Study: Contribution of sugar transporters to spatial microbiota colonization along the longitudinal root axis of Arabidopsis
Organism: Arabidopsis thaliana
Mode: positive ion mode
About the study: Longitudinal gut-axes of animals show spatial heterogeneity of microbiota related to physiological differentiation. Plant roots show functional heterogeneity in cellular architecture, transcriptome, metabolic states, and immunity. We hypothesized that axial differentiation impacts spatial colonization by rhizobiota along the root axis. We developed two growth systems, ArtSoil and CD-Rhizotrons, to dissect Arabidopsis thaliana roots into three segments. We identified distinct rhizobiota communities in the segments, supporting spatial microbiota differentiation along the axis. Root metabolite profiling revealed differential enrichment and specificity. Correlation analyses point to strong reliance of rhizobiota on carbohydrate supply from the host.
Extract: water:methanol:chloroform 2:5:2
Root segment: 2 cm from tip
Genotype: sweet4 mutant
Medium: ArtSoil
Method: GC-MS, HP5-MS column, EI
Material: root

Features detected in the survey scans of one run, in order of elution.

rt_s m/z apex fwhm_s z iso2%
308 178.0 8.6e3 1 1 15
309 102.0 4.0e3 2 - -
309 192.1 1.3e4 1 1 11
309 162.0 1.0e4 1 - -
309 94.5 1.0e4 1 - -
309 166.0 9.9e3 1 1 6
309 138.0 9.6e3 1 - -
309 137.0 8.8e3 1 - -
309 208.0 6.9e3 2 - -
309 115.0 5.5e3 2 - -
309 111.0 4.4e3 2 - -
309 120.9 3.7e3 2 - -
309 139.0 2.9e3 2 - -
309 122.9 1.7e3 1 - -
309 159.0 1.7e3 1 - -
310 64.0 1.5e4 1 - -
310 99.1 8.8e3 3 - -
310 157.0 6.9e3 1 - -
310 141.0 6.6e3 1 - -
310 209.0 1.9e3 2 - -
310 237.0 2.2e3 1 1 28
310 175.0 1.7e3 2 - -
311 98.1 9.3e3 2 - -
313 144.0 2.2e3 1 - -
314 221.0 2.2e3 2 1 -
316 173.0 3.2e3 1 - -
316 191.0 1.4e4 2 1 11
316 117.1 1.2e4 2 - -
318 113.1 7.1e3 2 - -
318 99.1 3.9e3 2 - -
319 189.0 2.3e3 1 - -
320 204.1 4.9e3 1 1 12
320 159.0 1.0e4 1 1 -
320 140.0 1.5e4 1 - -
320 120.0 1.1e4 1 - -
320 116.0 2.8e3 2 - -
320 198.0 2.0e3 1 - -
321 220.1 2.8e3 2 - -
321 152.0 2.0e3 1 - -
322 83.0 2.9e3 2 - -
322 121.0 2.5e3 1 - -
322 92.0 2.3e3 2 - -
322 177.1 1.3e4 1 1 -
322 104.0 1.3e4 2 - -
322 123.0 1.3e4 1 - -
322 125.0 1.1e4 1 - -
322 216.1 1.1e4 1 1 5
322 156.0 9.6e3 1 - -
322 137.0 9.2e3 1 1 5
322 96.0 7.7e3 2 - -
322 90.0 7.4e3 2 - -
322 61.0 6.8e3 2 - -
322 87.0 6.5e3 2 - -
322 105.0 6.4e3 3 - -
322 120.0 5.6e3 2 - -
322 231.0 4.8e3 1 1 -
322 124.0 4.3e3 2 - -
322 102.0 4.0e3 2 - -
322 181.0 3.4e3 1 1 -
322 111.0 3.2e3 2 - -
322 122.0 1.6e3 2 - -
323 117.0 8.1e3 3 - -
323 228.0 1.7e3 1 - -
324 133.0 1.5e4 3 - -
324 150.0 4.0e3 4 - -
324 115.0 3.9e3 4 - -
324 129.0 1.5e3 3 - -
325 265.0 1.1e4 1 1 20
325 249.0 5.8e3 1 1 -
325 159.1 4.4e3 2 - -
325 250.9 2.2e3 2 - -
325 175.9 1.6e3 2 - -
325 125.0 1.6e3 2 - -
325 207.0 1.2e4 2 1 12
325 205.0 9.8e3 1 - -
325 175.0 6.7e3 1 - -
325 262.1 6.3e3 1 - -
325 189.0 4.6e3 1 - -
325 206.0 2.9e3 1 - -
325 140.0 2.8e3 1 - -
325 177.0 2.2e3 2 - -
325 174.0 1.8e3 1 - -
325 176.0 1.7e3 2 - -
327 93.0 1.2e4 1 1 -
327 61.0 9.6e3 1 - -
327 198.0 2.8e3 1 - -
329 89.0 7.0e3 2 - -
330 121.0 4.8e3 1 1 -
330 120.0 2.2e3 2 - -
331 68.0 1.6e3 3 - -
331 84.1 1.6e4 1 - -
331 142.2 1.3e4 1 - -
331 99.1 1.2e4 1 - -
331 98.1 9.4e3 1 - -
331 112.1 5.6e3 1 - -
332 155.0 5.6e3 1 - -
332 81.0 5.5e3 2 - -
332 170.0 2.0e3 1 - -
332 235.1 2.5e3 1 1 -
332 161.0 1.5e3 2 - -
333 117.0 1.2e4 2 - -
335 128.0 8.8e3 2 - -
335 83.0 3.0e3 5 - -
337 116.0 2.1e3 3 - -
338 144.0 3.0e3 2 - -
338 146.1 6.9e3 4 - -
338 248.9 2.7e3 1 1 -
338 157.0 2.6e3 2 - -
338 193.0 1.8e3 2 1 19
339 265.0 3.4e3 1 1 -
339 129.1 3.0e3 3 - -
340 156.1 1.7e3 1 - -
340 84.1 9.2e3 2 - -
340 98.1 7.6e3 1 - -
340 112.1 3.7e3 2 - -
341 99.1 4.3e3 2 - -
344 84.1 7.6e3 2 - -
344 99.1 5.6e3 2 - -
344 98.1 3.8e3 2 - -
345 167.0 2.1e3 2 - -
345 155.0 2.1e3 1 - -
345 163.0 1.6e3 1 - -
345 220.0 1.6e3 1 - -
345 136.9 1.6e3 1 - -
346 112.1 1.1e4 1 - -
346 156.1 2.5e3 1 - -
346 141.1 1.9e3 2 - -
348 98.1 5.1e3 2 - -
348 129.1 3.8e3 2 - -
348 83.0 2.8e3 2 - -
349 99.1 6.7e3 2 - -
350 190.1 3.3e3 3 - -
350 251.0 3.0e3 1 - -
350 116.0 2.4e3 6 - -
351 151.0 1.7e3 2 - -
352 150.0 4.1e3 2 - -
352 175.1 1.0e4 1 1 7
352 160.0 2.8e3 1 1 19
352 142.0 1.6e3 2 - -
353 219.1 3.1e3 1 1 -
353 129.0 2.5e3 1 - -
356 197.0 2.2e3 1 - -
356 241.0 2.5e3 1 1 -
356 120.0 2.1e3 2 - -
357 92.0 1.7e3 2 - -
357 122.0 9.0e3 1 1 -
357 136.0 7.6e3 2 - -
357 146.1 5.1e3 7 - -
357 112.0 2.8e3 2 - -
357 83.0 2.6e3 4 - -
357 137.0 2.1e3 1 - -
357 95.0 1.8e3 2 - -
357 181.0 3.1e3 2 1 -
358 191.0 1.1e4 2 1 -
358 279.0 5.8e3 1 1 27
358 189.0 4.2e3 1 1 -
358 263.0 2.2e3 1 - -
358 176.9 2.2e3 1 - -
358 265.0 1.8e3 2 - -
359 193.0 3.4e3 2 - -
359 247.0 3.4e3 1 1 30
359 154.0 3.4e3 1 - -
360 97.1 4.9e3 2 - -
360 115.0 4.9e3 2 - -
360 113.1 5.0e3 3 - -
360 171.1 3.9e3 2 1 19
365 174.0 6.7e3 1 1 -
366 228.0 6.0e3 1 1 -
367 128.1 5.5e3 2 - -
367 97.0 5.1e3 2 - -
367 111.0 1.7e3 3 - -
367 95.0 1.7e3 2 - -
368 98.1 7.5e3 2 - -
368 151.0 8.5e3 1 1 7
368 166.0 2.5e3 1 1 13
368 68.0 2.1e3 1 - -
369 83.1 4.4e3 2 - -
369 155.1 1.6e3 2 - -
369 113.1 1.5e4 2 1 -
369 99.1 7.8e3 2 - -
369 170.2 3.1e3 1 - -
370 174.0 9.5e3 1 1 12
370 146.1 4.7e3 3 - -
370 112.1 7.4e3 3 - -
370 192.9 9.9e3 1 1 10
370 189.0 7.9e3 2 - -
370 263.0 5.3e3 1 - -
370 177.0 4.9e3 1 - -
370 211.0 3.0e3 1 - -
370 248.0 2.6e3 1 - -
370 203.0 2.3e3 1 - -
370 190.0 2.1e3 1 - -
370 124.0 2.0e3 1 - -
370 299.0 1.8e3 1 1 -
370 247.0 8.0e3 1 - -
370 265.0 4.6e3 1 1 20
370 140.0 4.6e3 1 - -
370 104.0 3.4e3 2 - -
370 145.0 3.2e3 2 - -
370 205.0 2.8e3 1 - -
370 248.9 2.7e3 1 1 11
370 162.9 2.0e3 1 - -
370 264.0 1.7e3 1 - -
371 187.1 4.8e3 2 1 -
371 256.0 2.5e3 1 - -
372 99.1 3.6e3 2 - -
373 84.1 6.6e3 2 - -
373 150.0 4.4e3 2 - -
373 175.0 2.3e3 1 - -
373 88.0 1.2e4 1 - -
373 101.0 5.1e3 2 - -
373 102.0 4.9e3 2 - -
373 66.9 4.4e3 2 - -
373 115.0 4.1e3 2 - -
373 129.0 3.5e3 2 - -
373 203.0 2.4e3 1 1 12
376 174.0 8.2e3 1 1 -
376 285.0 4.4e3 1 1 13
377 221.1 4.4e3 1 1 20
378 251.1 2.1e3 2 1 -
378 197.1 2.5e3 1 - -
379 83.0 2.3e3 2 - -
379 66.9 1.8e3 4 - -
379 117.0 9.8e3 2 - -
379 145.0 1.7e3 2 - -
379 129.0 2.7e3 2 - -
379 60.1 2.6e3 1 - -
381 120.0 1.6e3 2 - -
381 105.0 4.5e3 2 - -
382 133.0 8.7e3 2 - -
382 177.1 1.2e4 1 1 10
382 205.0 9.9e3 1 1 -
382 161.0 4.8e3 1 1 14
383 281.1 2.1e3 2 1 18
383 193.0 1.8e3 1 - -
383 207.0 6.4e3 2 1 20
383 281.0 2.2e3 2 1 17
384 111.0 1.6e3 2 - -
387 173.1 4.8e3 1 1 -
387 129.0 3.0e3 2 - -
387 201.1 1.2e4 1 1 7
387 117.0 6.4e3 2 - -
387 160.1 6.2e3 1 1 7
387 145.0 5.9e3 2 - -
387 98.1 4.5e3 2 - -
387 83.1 3.9e3 1 - -
387 144.0 3.5e3 2 - -
387 67.0 1.8e3 1 - -
390 128.0 2.3e3 2 - -
390 154.0 3.5e3 1 1 -
390 156.0 3.2e3 1 - -
390 146.1 7.2e3 2 - -
390 174.0 2.9e3 1 - -
391 170.0 5.0e3 1 1 -
391 119.9 1.7e3 2 - -
392 217.0 3.1e3 1 1 -
394 154.0 8.5e3 1 1 -
396 156.1 1.5e3 1 - -
397 109.1 4.6e3 1 - -
397 111.0 4.2e3 2 - -
397 159.0 1.1e4 1 - -
397 117.0 1.1e4 2 - -
397 145.0 1.1e4 1 - -
397 129.0 7.4e3 1 - -
397 143.0 6.4e3 2 - -
397 115.0 6.3e3 2 - -
397 160.0 4.6e3 1 - -
397 67.0 3.3e3 3 - -
397 173.1 2.8e3 2 - -
397 144.0 1.8e3 1 - -
398 187.1 5.6e3 3 1 -
398 113.1 1.1e4 2 1 -
398 170.1 1.8e3 1 - -
398 70.1 1.2e4 2 - -
398 84.1 1.1e4 1 - -
398 99.1 3.8e3 2 - -
398 98.1 3.1e3 2 - -
398 112.1 3.0e3 2 - -
400 152.0 2.2e3 2 - -
400 244.0 9.9e3 2 1 10
400 151.0 5.9e3 2 - -
400 274.0 2.0e3 1 1 -
401 89.0 4.1e3 2 - -
401 61.0 3.5e3 2 - -
401 83.0 2.5e3 2 - -
401 111.0 2.0e3 2 - -
401 112.1 3.3e3 2 - -
401 102.0 2.3e3 2 - -
401 115.0 3.9e3 2 - -
401 191.0 3.7e3 2 - -
401 94.0 2.9e3 2 - -
401 114.0 2.3e3 1 - -
401 190.1 1.1e4 1 - -
401 218.1 6.3e3 1 1 11
401 100.0 6.2e3 2 - -
401 128.0 3.0e3 2 - -
401 101.1 2.7e3 2 - -
401 66.9 2.3e3 11 - -
402 71.1 1.4e4 2 - -
402 85.1 9.2e3 2 - -
402 84.1 4.0e3 2 - -
402 113.1 3.2e3 2 - -
402 204.0 2.7e3 1 1 12
402 99.0 1.6e3 2 - -
403 146.0 4.1e3 2 - -
407 71.1 6.6e3 3 - -
407 154.9 1.5e3 2 - -
409 142.0 2.5e3 4 - -
410 145.0 1.7e3 2 - -
412 240.0 5.7e3 1 1 10
412 225.0 5.7e3 1 1 14
412 155.0 5.0e3 2 - -
412 88.0 3.9e3 3 - -
412 205.0 3.5e3 2 - -
412 332.1 3.4e3 1 1 13
412 221.0 2.9e3 2 1 19
412 278.0 2.6e3 1 1 -
412 204.1 1.0e4 1 - -
412 176.1 6.9e3 1 - -
412 177.0 1.6e3 1 - -
412 151.0 1.5e3 2 - -
413 80.1 7.2e3 2 - -
413 105.0 4.9e3 3 - -
413 108.1 4.0e3 2 - -
413 101.1 3.7e3 2 - -
413 140.1 3.6e3 1 - -
413 121.1 3.6e3 1 - -
413 113.0 2.6e3 2 - -
413 168.1 1.7e3 2 - -
413 139.1 1.6e4 1 - -
413 82.1 1.5e4 1 - -
413 96.1 1.4e4 1 - -
413 124.1 1.1e4 1 1 -
413 122.0 1.1e4 1 - -
413 67.0 9.9e3 1 - -
413 81.0 9.6e3 1 - -
413 138.1 8.9e3 1 - -
413 95.0 8.2e3 2 - -
413 123.1 8.2e3 1 - -
413 141.1 7.7e3 1 - -
413 94.1 7.4e3 1 - -
413 111.0 5.5e3 1 - -
413 68.1 5.5e3 1 - -
413 112.1 4.7e3 2 - -
413 93.0 4.4e3 2 - -
413 109.0 3.1e3 2 - -
413 114.0 2.9e3 2 - -
413 65.0 2.1e3 2 - -
415 265.0 3.3e3 2 - -
415 207.0 5.9e3 2 1 18
415 192.9 2.0e3 2 1 18
415 325.1 9.1e3 1 1 21
415 248.9 2.3e3 1 - -
415 326.0 2.7e3 2 - -
416 129.0 2.2e3 2 - -
416 228.0 4.1e3 1 - -
416 140.1 3.1e3 2 - -
417 138.1 8.6e3 1 - -
417 95.1 8.1e3 1 - -
417 141.1 7.2e3 1 - -
417 123.1 7.1e3 1 - -
417 112.1 5.3e3 1 - -
417 105.0 4.0e3 2 - -
417 108.0 4.0e3 2 - -
417 101.0 3.8e3 2 - -
417 121.1 2.6e3 2 - -
417 126.0 1.6e4 2 - -
417 139.1 1.5e4 1 - -
417 82.1 1.3e4 1 - -
417 96.1 1.2e4 1 - -
417 124.1 1.1e4 1 - -
417 81.0 9.7e3 1 - -
417 67.0 9.0e3 1 - -
417 122.1 8.5e3 1 - -
417 94.0 6.3e3 1 - -
417 80.0 6.1e3 2 - -
417 111.1 4.3e3 2 - -
417 93.0 4.2e3 2 - -
417 114.0 3.1e3 1 - -
417 65.0 2.2e3 2 - -
417 125.1 2.0e3 1 - -
418 168.0 1.9e3 2 - -
419 182.1 2.9e3 2 - -
419 113.0 7.5e3 2 - -
419 251.1 1.1e4 2 - -
419 161.0 2.3e3 2 - -
419 171.0 7.9e3 3 - -
419 167.0 1.6e3 2 - -
419 144.0 1.5e3 3 - -
420 210.0 8.4e3 2 - -
420 68.1 7.1e3 2 - -
420 212.1 6.5e3 2 1 7
420 143.0 5.1e3 3 - -
420 109.0 4.6e3 3 - -
420 220.0 3.6e3 2 - -
420 114.0 3.6e3 2 - -
420 99.0 3.3e3 2 - -
420 252.0 2.7e3 2 - -
420 112.0 2.6e3 2 - -
420 195.0 2.2e3 2 - -
